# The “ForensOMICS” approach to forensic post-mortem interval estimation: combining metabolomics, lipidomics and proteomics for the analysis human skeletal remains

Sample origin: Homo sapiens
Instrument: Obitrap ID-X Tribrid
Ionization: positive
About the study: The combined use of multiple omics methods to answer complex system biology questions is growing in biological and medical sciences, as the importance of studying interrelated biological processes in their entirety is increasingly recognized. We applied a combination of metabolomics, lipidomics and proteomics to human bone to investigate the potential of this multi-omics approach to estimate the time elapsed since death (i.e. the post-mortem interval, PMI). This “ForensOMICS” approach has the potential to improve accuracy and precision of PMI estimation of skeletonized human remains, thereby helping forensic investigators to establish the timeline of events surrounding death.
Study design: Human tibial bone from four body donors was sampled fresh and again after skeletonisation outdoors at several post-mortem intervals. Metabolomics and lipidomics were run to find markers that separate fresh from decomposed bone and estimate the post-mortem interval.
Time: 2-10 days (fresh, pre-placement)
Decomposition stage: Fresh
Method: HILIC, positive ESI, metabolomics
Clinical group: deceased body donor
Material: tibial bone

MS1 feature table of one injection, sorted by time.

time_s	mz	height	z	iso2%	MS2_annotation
6	126.0544	8.0e5	-	-	C6H8NO2+
41	130.1585	1.6e6	-	-
60	126.0544	7.9e5	-	-	C6H8NO2+
80	126.0544	7.2e5	-	-	C6H8NO2+
87	126.0544	6.7e5	-	-	C6H8NO2+
97	610.1817	1.2e6	1	38
97	888.7609	1.0e6	1	-
97	647.4564	1.0e6	1	12
97	914.7763	8.1e5	1	-	C57H100O7 [M+NH4]+
97	684.2002	6.3e5	1	43
97	906.7701	4.4e5	1	-
98	663.4514	2.2e7	1	10
98	536.1633	1.6e6	1	27
98	173.4600	1.4e6	-	-
98	126.0543	7.3e5	-	-	C6H8NO2+
98	934.6363	5.5e5	1	19
98	932.7865	5.3e5	1	-
98	685.4329	4.4e5	1	-
98	680.4775	2.6e7	1	12
98	708.5090	1.5e7	1	12
98	721.5041	1.0e7	1	13
98	916.7916	1.6e6	-	-	C57H106NO7+
98	890.7763	1.4e6	1	-
98	918.8054	7.7e5	-	-
98	586.4359	4.0e5	-	-
98	736.5402	3.7e5	1	16
99	471.1038	5.5e5	1	-
100	917.7958	9.7e5	-	-
100	892.7891	5.5e5	1	-
100	818.7201	4.8e5	1	-
100	531.4060	4.4e5	-	-
100	870.7508	6.9e5	1	-
100	919.8108	4.1e5	1	-
101	872.7667	4.5e6	1	-
101	898.7821	3.2e6	1	-	TG 54:5, C57H100O6 [M+NH4]+
101	896.7661	6.9e5	1	-
101	844.7355	6.3e5	1	-	TG 50:4, C53H94O6 [M+NH4]+
101	924.7965	6.2e5	-	-	C59H102O6 [M+NH4]+
101	674.4604	5.9e5	1	-
101	648.6267	3.8e5	1	-
101	874.7822	1.0e7	-	-
101	900.7977	7.7e6	1	-
101	846.7510	3.0e6	1	-	TG 50:3, C53H96O6 [M+NH4]+
101	415.0418	2.2e6	1	57
101	849.7699	2.2e6	-	-
101	820.7356	1.3e6	1	-	TG 48:2, C51H94O6 [M+NH4]+
101	698.5755	1.1e6	1	-
101	742.6018	9.8e5	1	-
101	822.7502	8.6e5	1	-
101	756.6170	6.3e5	1	-
101	926.8117	5.8e5	-	-
101	499.3958	5.7e5	-	-
101	712.5914	5.2e5	1	-
101	800.6430	5.1e5	-	-
101	668.5651	4.7e5	1	-
101	922.7795	4.5e5	1	-
101	455.3698	4.2e5	-	-
101	473.1013	4.0e5	-	-
101	814.6220	3.9e5	1	-
102	654.5496	1.2e6	1	-
102	566.4970	9.7e5	1	-
102	513.4111	7.0e5	1	-
102	786.6280	6.4e5	1	-
102	538.5175	6.3e5	1	-
102	858.6475	4.1e5	1	-
103	543.3411	1.3e7	1	7
103	530.3459	6.4e6	1	5
103	508.4556	4.4e6	1	6
103	338.3406	3.8e6	1	-	FA 22:1 amide, C22H43NO [M+H]+
103	436.3986	3.3e6	-	-
103	582.4920	2.8e6	1	6
103	626.5183	2.7e6	1	7
103	464.4297	2.7e6	1	-
103	358.9791	2.6e6	1	47
103	538.4661	2.6e6	1	-
103	651.4712	2.5e6	1	-
103	494.4403	2.4e6	1	-
103	267.1710	2.3e6	1	-
103	553.4850	2.1e6	1	-
103	466.4089	1.8e6	1	-
103	375.3464	1.7e6	1	-
103	510.4347	1.6e6	1	-
103	419.3723	1.5e6	1	-
103	507.2701	1.4e6	-	-
103	450.4142	1.4e6	1	-
103	173.4613	1.3e6	-	-
103	670.5444	1.3e6	1	-
103	420.4040	1.3e6	1	-
103	361.3304	1.2e6	1	-
103	481.4280	1.1e6	-	-
103	610.5231	1.1e6	1	-
103	392.3729	1.0e6	1	-
103	669.4816	9.4e5	1	-
103	441.3540	9.1e5	-	-
103	714.5702	8.8e5	1	-
103	405.3566	8.6e5	-	-
103	403.3774	8.0e5	-	-
103	433.3875	7.8e5	-	-
103	485.3800	7.6e5	-	-
103	487.2949	7.5e5	-	-
103	504.3212	7.1e5	-	-
103	347.3147	7.1e5	-	-
103	228.1949	6.9e5	-	-
103	748.0329	6.7e5	-	-
103	689.4899	6.7e5	2	-
103	554.4607	6.4e5	-	-
103	226.1793	5.5e5	-	-
103	211.1085	5.4e5	-	-
103	447.4035	5.4e5	-	-
103	830.6542	5.4e5	1	-
103	397.3284	5.1e5	-	-
103	791.5571	5.0e5	-	-
103	427.3383	4.9e5	-	-
103	471.3642	4.7e5	-	-
103	570.9206	4.7e5	-	-
103	918.6684	4.5e5	1	-
103	520.5072	4.5e5	-	-
103	758.5960	4.4e5	1	-
103	598.4866	4.3e5	-	-
103	925.8011	4.3e5	-	-
103	691.4630	4.3e5	-	-
103	770.5962	4.2e5	-	-
103	660.4824	4.1e5	-	-
103	463.3983	4.1e5	-	-
103	492.4611	4.0e5	-	-
103	962.6949	4.0e5	1	-
103	990.7270	4.0e5	1	-
103	742.5650	3.9e5	1	-
103	478.4454	3.8e5	-	-
103	391.3411	5.4e5	-	-
103	675.6740	4.0e5	-	-
104	485.2884	1.3e7	1	-	C29H41O6+
104	502.3150	1.2e7	1	-
104	640.5336	7.0e6	1	7
104	596.5076	6.2e6	1	6
104	552.4816	5.1e6	-	-
104	524.4504	5.0e6	1	6
104	568.4762	4.6e6	1	7
104	480.4246	4.2e6	-	-
104	438.3777	3.8e6	-	-
104	394.3517	3.0e6	1	-
104	377.3254	2.1e6	1	-
104	333.2987	2.0e6	1	-
104	350.3255	1.8e6	1	48
104	452.3935	1.4e6	1	-
104	408.3675	1.4e6	1	22
104	422.3832	1.4e6	-	-
104	295.2256	1.3e6	-	-	C18H31O3+
104	317.2076	1.2e6	-	-
104	380.3363	1.2e6	-	-
104	496.4194	1.1e6	1	-
104	277.2150	1.1e6	1	-
104	614.4452	9.8e5	2	-
104	363.3095	8.6e5	-	-
104	636.4583	8.6e5	2	-
104	378.3572	8.3e5	-	-
104	354.3358	8.0e5	1	-
104	336.3248	7.5e5	-	-
104	592.4324	7.3e5	2	-
104	658.4718	7.2e5	2	-
104	364.3412	7.1e5	-	-
104	570.4189	7.0e5	-	-
104	437.4018	6.9e5	-	-
104	319.2830	6.8e5	1	-
104	702.4976	6.8e5	-	-
104	399.3070	6.6e5	-	-
104	680.9862	6.2e5	-	-
104	776.4705	5.9e5	1	-
104	686.5657	5.8e5	-	-
104	578.4160	5.6e5	2	-
104	732.4454	5.5e5	1	-
104	725.0129	5.4e5	-	-
104	151.0958	5.4e5	-	-
104	337.1997	5.4e5	-	-
104	336.3096	5.1e5	-	-
104	600.4296	5.0e5	2	-
104	508.2736	4.9e5	-	-
104	711.5022	4.6e5	2	-
104	622.4427	4.6e5	2	-
104	821.4999	4.1e5	-	-
104	556.4032	3.9e5	2	-
104	496.3831	3.9e5	-	-
104	526.3931	3.9e5	2	-
104	726.5222	3.8e5	-	-
104	452.3570	3.7e5	-	-
105	443.3332	4.4e5	-	-
107	728.5858	8.2e6	1	12
107	684.5596	7.0e6	1	-
107	875.7858	6.1e6	-	-
107	656.5284	4.9e6	1	-
107	848.7662	4.1e6	-	-	TG 50:2, C53H98O6 [M+NH4]+
107	612.5023	3.7e6	1	10
107	283.2620	6.8e5	1	-
107	628.3821	6.3e5	1	-
107	820.4969	5.3e5	-	-
107	328.3196	4.3e5	-	-
107	584.3562	4.1e5	-	-
107	584.4350	3.8e5	-	-
107	482.4037	3.4e6	1	5
107	468.3880	1.6e6	1	-
107	424.3623	1.6e6	1	-
107	439.3811	7.9e5	1	-
107	279.2307	6.9e5	-	-
107	540.4450	6.7e5	1	-
107	908.5484	6.0e5	1	-
107	291.2517	5.1e5	-	-
107	864.5222	4.8e5	1	30
107	888.7980	4.5e5	-	-
107	644.4559	4.0e5	-	-
108	526.4295	3.4e6	1	7
108	300.2885	5.2e5	1	-	Palmitoylethanolamide, C18H37NO2 [M+H]+
108	249.2049	4.5e5	-	-
108	816.6377	1.3e7	1	13
108	876.7962	1.1e7	-	-	TG 52:2, C55H102O6 [M+NH4]+
108	772.6118	1.1e7	1	13
108	744.5808	7.3e6	1	9
108	700.5545	6.0e6	1	8
108	570.4554	3.2e6	1	-
108	614.4814	2.6e6	-	-
108	512.4139	1.9e6	-	-
108	556.4398	1.5e6	1	-
108	716.4343	1.3e6	-	-
108	672.4082	1.1e6	1	-
108	584.4710	6.6e5	1	-
108	952.5753	6.4e5	1	-
108	628.4974	6.1e5	1	-
108	330.2626	5.8e5	1	-
108	996.6006	5.5e5	-	-
108	335.2185	5.0e5	-	-
108	658.5352	4.6e5	-	-
108	862.7818	4.5e5	1	-
109	297.2413	5.0e5	-	-
109	475.3636	4.7e5	-	-
110	615.4834	8.7e5	-	-
110	716.5494	4.3e5	-	-
111	904.6896	2.3e7	1	18
111	505.3883	2.2e7	2	-
111	948.7158	2.1e7	1	17
111	860.6635	1.6e7	1	14
111	992.7419	1.4e7	1	20
111	832.6326	1.3e7	1	12
111	902.8123	1.2e7	1	29	TG 54:3, C57H104O6 [M+NH4]+
111	876.6584	1.1e7	1	17
111	483.3751	1.1e7	2	-
111	788.6066	9.7e6	1	12
111	920.6846	8.6e6	1	17
111	877.8007	6.6e6	1	10
111	469.3596	4.6e6	2	-
111	395.3622	3.2e6	1	-
111	658.5077	2.7e6	-	-
111	804.4862	2.2e6	1	19
111	173.4611	2.2e6	-	-
111	850.7792	2.1e6	1	-
111	848.5121	2.1e6	1	-
111	702.5336	1.7e6	1	11
111	760.4602	1.6e6	1	-
111	600.4658	1.5e6	-	-
111	644.4923	1.4e6	1	-
111	892.5385	1.3e6	1	-
111	966.7168	1.2e6	-	-
111	746.5595	1.2e6	1	-
111	936.5646	1.2e6	-	-
111	474.8619	1.1e6	-	-
111	228.1948	1.0e6	-	-
111	688.5178	9.9e5	1	-
111	928.8274	8.6e5	1	-	TG 56:4, C59H106O6 [M+NH4]+
111	344.2248	8.6e5	-	-
111	930.8429	7.8e5	-	-
111	453.4153	7.2e5	-	-
111	612.3721	7.2e5	1	-
111	460.8466	6.2e5	-	-
111	717.4376	5.8e5	-	-
111	661.4853	5.7e5	-	-
111	672.5235	5.3e5	-	-
111	732.5443	5.2e5	1	-
111	568.3460	5.1e5	-	-
111	678.4762	5.1e5	-	-
111	776.5704	4.7e5	-	-
111	551.3435	4.5e5	2	-
111	634.4502	4.2e5	-	-
111	760.5760	4.0e5	1	-
113	506.8925	8.8e5	-	-
113	682.4956	3.1e6	2	-
113	470.3628	7.2e5	-	-
113	330.2086	7.2e5	-	-
113	496.8753	6.9e5	2	-
113	518.8880	6.3e5	2	-
114	527.4010	2.5e7	2	-
114	703.5054	7.9e6	2	-
114	725.5187	7.5e6	2	-
114	540.9009	7.7e5	-	-
114	995.7514	4.9e5	-	-
114	595.3696	4.3e5	-	-
114	549.4141	3.6e7	2	-
114	491.3727	1.1e7	2	-
114	747.5316	6.6e6	2	-
114	667.4769	5.2e6	2	-
114	790.5861	5.2e5	-	-
114	937.5685	5.0e5	1	-
114	504.8727	5.0e5	-	-
115	964.7114	5.6e6	1	19
115	769.5445	5.5e6	2	-
115	173.4622	1.5e6	-	-
115	562.9142	7.0e5	-	-
115	482.8596	5.4e5	-	-
115	519.0409	4.2e5	-	-
115	499.3127	4.0e5	-	-
115	571.4269	4.8e7	2	-
115	513.3855	1.7e7	2	-
115	689.4896	5.1e6	2	-
115	711.5029	4.3e6	2	-
115	791.5574	3.6e6	2	-
115	733.5160	3.4e6	2	-
115	755.5287	3.1e6	2	-
115	548.3918	2.8e6	3	-
115	813.5700	2.7e6	2	-
115	533.7161	1.8e6	3	-
115	700.4245	9.2e5	1	-
115	744.4505	9.2e5	-	-
115	656.3987	8.0e5	-	-
115	980.5911	6.7e5	1	-
115	617.3825	4.8e5	-	-
116	593.4400	6.5e7	2	-
116	535.3985	2.5e7	2	-
116	777.5413	2.2e6	2	-
116	563.0667	1.7e6	3	-
116	835.5829	1.6e6	2	-
116	857.5952	1.2e6	-	-
116	521.3254	8.8e5	2	-
116	834.6123	5.1e5	-	-
116	607.4562	4.5e5	-	-
116	629.9702	4.0e5	-	-
116	548.9004	3.9e5	-	-
117	615.4526	7.3e7	2	-
117	557.4111	3.3e7	2	-
117	313.2362	2.0e6	1	-	C18H33O4+
117	577.7420	1.7e6	3	-
117	539.0475	1.5e6	3	-
117	592.4171	1.2e6	3	-
117	543.3383	1.1e6	2	-
117	607.0928	1.0e6	-	-
117	524.3723	9.9e5	3	-
117	584.9271	6.7e5	2	-
117	606.9409	6.3e5	1	-
117	651.4823	5.8e5	-	-
117	745.4545	5.6e5	-	-
117	543.8968	5.6e5	-	-
117	499.3700	5.5e5	2	-
117	470.3488	4.0e5	-	-
118	579.4240	3.3e7	2	-
118	173.4623	3.2e6	-	-
118	565.3516	1.2e6	2	-
118	553.7230	1.0e6	3	-
118	526.8854	5.9e5	-	-
118	570.9122	4.6e5	-	-
118	637.1120	4.0e5	-	-
118	821.5674	9.2e5	2	-
118	521.3829	6.6e5	2	-
118	628.9516	6.4e5	-	-
119	659.4789	1.1e8	2	-
119	637.4657	9.5e7	2	-
119	601.4371	5.4e7	2	-
119	832.5019	1.4e6	1	-
119	587.3643	1.3e6	2	-
119	799.5541	1.2e6	2	-
119	858.0974	1.1e6	2	-
119	788.4761	1.1e6	1	-
119	607.4282	1.0e6	3	-
119	650.9659	1.0e6	-	-
119	593.0863	9.4e5	-	-
119	565.4084	8.7e5	2	-
119	568.3977	8.5e5	3	-
119	876.5278	8.0e5	1	-
119	843.5794	7.4e5	2	-
119	543.3956	6.7e5	-	-
119	865.5933	6.7e5	2	-
119	651.9822	6.6e5	-	-
119	621.7675	6.2e5	3	-
119	636.4435	6.0e5	-	-
119	923.6343	5.8e5	-	-
119	879.6077	5.7e5	2	-
119	592.9255	5.6e5	-	-
119	696.0086	5.6e5	-	-
119	931.8484	4.7e5	-	-
119	353.2291	4.4e5	-	-
119	901.6218	4.2e5	2	-
119	583.0736	3.8e5	3	-
119	681.4919	5.6e7	2	-
119	623.4503	4.0e7	2	-
119	672.9784	6.7e5	-	-
119	614.9384	6.3e5	-	-
120	326.3769	8.8e5	-	-
120	587.4217	5.9e5	2	-
120	717.5187	4.8e5	-	-
120	645.4634	2.6e7	2	-
120	609.3773	5.3e5	2	-
120	694.9915	5.0e5	2	-
121	703.5051	4.3e7	2	-
121	251.1844	9.1e5	-	-
121	636.9502	4.3e5	-	-
